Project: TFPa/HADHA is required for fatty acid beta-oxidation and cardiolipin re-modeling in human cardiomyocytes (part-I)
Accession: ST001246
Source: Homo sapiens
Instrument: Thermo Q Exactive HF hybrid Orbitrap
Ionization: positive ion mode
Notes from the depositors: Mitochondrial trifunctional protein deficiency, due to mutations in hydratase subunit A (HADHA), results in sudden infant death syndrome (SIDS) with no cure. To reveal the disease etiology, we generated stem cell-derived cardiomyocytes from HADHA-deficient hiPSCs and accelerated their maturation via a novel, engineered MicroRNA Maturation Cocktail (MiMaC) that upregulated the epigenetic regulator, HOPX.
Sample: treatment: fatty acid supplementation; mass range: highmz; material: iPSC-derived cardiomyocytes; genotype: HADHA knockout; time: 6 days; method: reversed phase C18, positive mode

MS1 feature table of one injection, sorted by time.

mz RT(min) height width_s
1596.1952 5.36 2.9e6 3
1450.0620 5.36 2.5e6 3
1625.1554 5.36 1.1e6 3
1491.1906 5.36 9.2e5 4
1526.6284 5.36 6.6e5 2
1460.1047 5.37 1.0e7 4
1536.1329 5.37 7.8e6 4
1542.1435 5.37 5.1e6 4
1540.1650 5.37 6.6e5 4
1548.1132 5.37 6.5e5 3
1918.9209 5.37 4.6e5 4
1522.9850 5.37 4.6e5 3
1548.6237 5.38 5.2e5 3
1531.6519 5.39 1.4e6 4
1899.9484 5.39 8.0e5 4
1542.6369 5.39 5.2e5 3
1910.4108 5.39 4.8e5 5
1520.1641 5.39 6.4e8 5
1520.3953 5.39 3.8e6 5
1519.9326 5.39 3.8e6 4
1520.4608 5.39 1.3e6 5
1520.5258 5.39 8.1e5 5
1464.1060 5.39 7.0e5 5
1922.9240 5.39 6.9e5 5
1520.7363 5.39 5.4e5 3
1915.4302 5.40 8.9e5 2
1490.0784 5.40 7.6e5 3
1505.1311 5.40 7.4e5 5
1547.6279 5.40 6.6e5 4
1916.9421 5.40 5.7e5 2
1913.4481 5.40 5.3e5 3
1550.1332 5.41 3.1e7 4
1929.9192 5.41 7.9e5 3
1520.8020 5.41 7.4e5 4
1580.1065 5.43 6.5e6 3
1489.1306 5.43 1.0e6 5
1558.1844 5.43 8.6e5 6
1506.1349 5.43 6.8e5 3
1941.9117 5.43 4.9e5 4
1546.1785 5.44 1.1e8 3
1570.1777 5.44 7.8e7 3
1528.1312 5.44 5.2e6 4
1600.1478 5.44 4.6e6 7
1541.0971 5.44 4.3e6 4
1502.1123 5.44 3.1e6 3
1531.1791 5.44 2.0e6 2
1533.0956 5.44 1.7e6 3
1516.0883 5.44 1.5e6 3
1547.4102 5.44 1.0e6 2
1592.1615 5.44 7.3e5 4
1477.0944 5.44 7.2e5 6
1567.1101 5.44 6.7e5 6
1501.0805 5.44 6.0e5 5
1493.0773 5.44 4.5e5 4
1620.1936 5.45 1.1e7 3
1576.1459 5.45 6.6e6 4
1561.1375 5.45 3.6e6 4
1568.1661 5.45 1.4e6 8
1606.1211 5.45 5.0e5 3
1596.1936 5.46 5.2e7 4
1572.4230 5.46 8.8e5 3
1618.1714 5.46 7.2e5 3
1597.3076 5.46 7.2e5 3
1597.4339 5.46 4.8e5 3
1572.1917 5.47 9.8e7 4
1622.2063 5.47 1.1e7 4
1537.1411 5.47 9.3e6 4
1560.1242 5.47 2.6e6 6
1524.1349 5.47 2.1e6 3
1563.1547 5.47 2.0e6 7
1646.2092 5.47 1.7e6 3
1540.0843 5.47 1.4e6 8
1519.2105 5.47 1.0e6 4
1604.1741 5.47 8.4e5 8
1586.1344 5.47 8.3e5 7
1574.3806 5.47 7.5e5 2
1626.1591 5.47 7.2e5 4
1498.1223 5.47 7.1e5 3
1532.0873 5.47 6.2e5 3
1534.1828 5.51 1.3e6 5
1519.0928 5.51 7.0e5 5
1605.1765 5.51 5.6e5 7
1346.0930 5.51 5.4e5 4
1585.1178 5.51 9.3e5 5
1580.1949 5.52 3.9e6 4
1557.1796 5.52 1.7e6 9
1594.1774 5.53 2.4e6 7
1512.1360 5.55 4.8e6 4
1576.1989 5.55 2.6e6 3
1468.0715 5.55 5.1e5 5
1504.1340 5.56 1.5e7 3
1599.2143 5.56 1.1e7 3
1436.0671 5.56 4.5e6 3
1526.1151 5.56 2.8e6 3
1509.0855 5.56 2.0e6 6
1478.1155 5.56 2.0e6 5
1531.1531 5.56 2.0e6 7
1444.0744 5.56 1.6e6 3
1283.8198 5.56 1.2e6 5
1540.1619 5.56 6.7e5 3
1606.2211 5.56 6.0e5 3
1560.1933 5.56 5.7e5 3
1305.8012 5.57 9.9e5 4
1458.0533 5.57 9.1e5 3
1576.1196 5.58 1.4e6 2
1456.0727 5.58 7.2e5 3
1331.8173 5.58 6.2e5 4
1554.1467 5.59 1.0e7 4
1530.1467 5.59 2.5e6 8
1471.0931 5.59 6.2e5 6
1309.8362 5.59 5.9e5 5
1486.0952 5.60 1.7e7 4
1580.1647 5.60 3.6e6 4
1506.0828 5.60 2.7e6 3
1608.1140 5.60 6.1e5 5
1462.0908 5.62 1.1e6 5
1436.1375 5.62 6.1e5 3
1482.0872 5.62 5.6e5 4
1536.1006 5.63 8.8e7 4
1488.1012 5.63 7.6e6 5
1558.0846 5.63 6.8e6 5
1520.1034 5.63 3.8e6 5
1494.0877 5.63 3.1e6 4
1584.1106 5.63 1.8e6 5
1532.0959 5.63 9.9e5 3
1536.3247 5.63 8.7e5 4
1470.0880 5.63 7.9e5 7
1542.1381 5.63 7.0e5 5
1907.3660 5.63 5.8e5 5
1907.8698 5.63 4.8e5 5
1512.1019 5.63 3.3e7 3
1562.1145 5.63 1.1e7 3
1566.1436 5.63 7.5e5 3
1534.0877 5.64 2.9e6 4
1589.1383 5.64 8.0e5 3
1335.8507 5.64 7.4e5 4
1610.1303 5.64 7.1e5 5
1357.8337 5.67 8.0e5 5
1510.1092 5.68 9.3e5 2
1531.1798 5.68 7.6e5 3
1506.1832 5.68 7.2e5 3
1464.1704 5.69 5.0e6 3
1480.1739 5.69 5.2e5 3
1263.8305 5.69 5.4e6 4
1532.2008 5.69 5.1e6 3
1556.1850 5.69 4.1e6 4
1440.1741 5.69 3.5e6 3
1514.1765 5.69 1.8e6 2
1490.1668 5.69 1.7e6 6
1285.8122 5.69 1.7e6 3
1606.2148 5.69 1.2e6 4
1238.8181 5.69 1.2e6 5
1245.8192 5.69 5.3e5 5
1259.7964 5.69 5.2e5 5
1579.1530 5.69 4.7e5 4
1598.2119 5.69 4.6e5 4
1488.1043 5.72 1.2e6 3
1496.1075 5.73 7.2e6 4
1237.8145 5.73 1.5e6 5
1546.1548 5.73 1.2e6 4
1518.0886 5.73 7.0e5 6
1446.1275 5.73 6.4e5 4
1526.1533 5.73 5.5e5 3
1504.1100 5.74 1.3e7 4
1564.1683 5.74 8.2e6 4
1498.1601 5.74 7.6e6 3
1478.0948 5.74 6.0e6 4
1558.2168 5.74 4.7e6 4
1472.1448 5.74 4.0e6 5
1538.1554 5.74 2.5e6 5
1522.1363 5.74 2.4e6 5
1624.2261 5.74 1.9e6 5
1467.1933 5.74 1.9e6 4
1470.0908 5.74 1.7e6 4
1491.1712 5.74 1.5e6 5
1528.0991 5.74 1.4e6 4
1516.2074 5.74 1.3e6 6
1586.1329 5.74 1.3e6 5
1582.2135 5.74 1.1e6 4
1514.1493 5.74 9.1e5 3
1452.0787 5.74 7.6e5 3
1526.0889 5.74 6.7e5 6
1542.1011 5.74 6.1e5 7
1542.2090 5.74 5.0e5 4
1594.1418 5.74 3.2e6 4
1492.2067 5.76 3.6e6 4
1530.1216 5.76 1.5e6 5
1568.1227 5.76 8.5e5 4
1527.0900 5.76 6.7e5 6
1684.1753 5.76 5.5e5 4
1616.1150 5.76 5.3e5 4
1524.1704 5.77 1.3e6 5
1590.1906 5.77 1.0e6 5
1584.2293 5.77 8.8e5 5
1620.1568 5.77 5.8e5 5
1428.0798 5.80 7.4e5 4
1549.1793 5.80 4.9e5 7
1543.2210 5.80 4.7e5 4
1342.9280 5.83 1.0e6 3
1214.9824 5.83 1.0e6 3
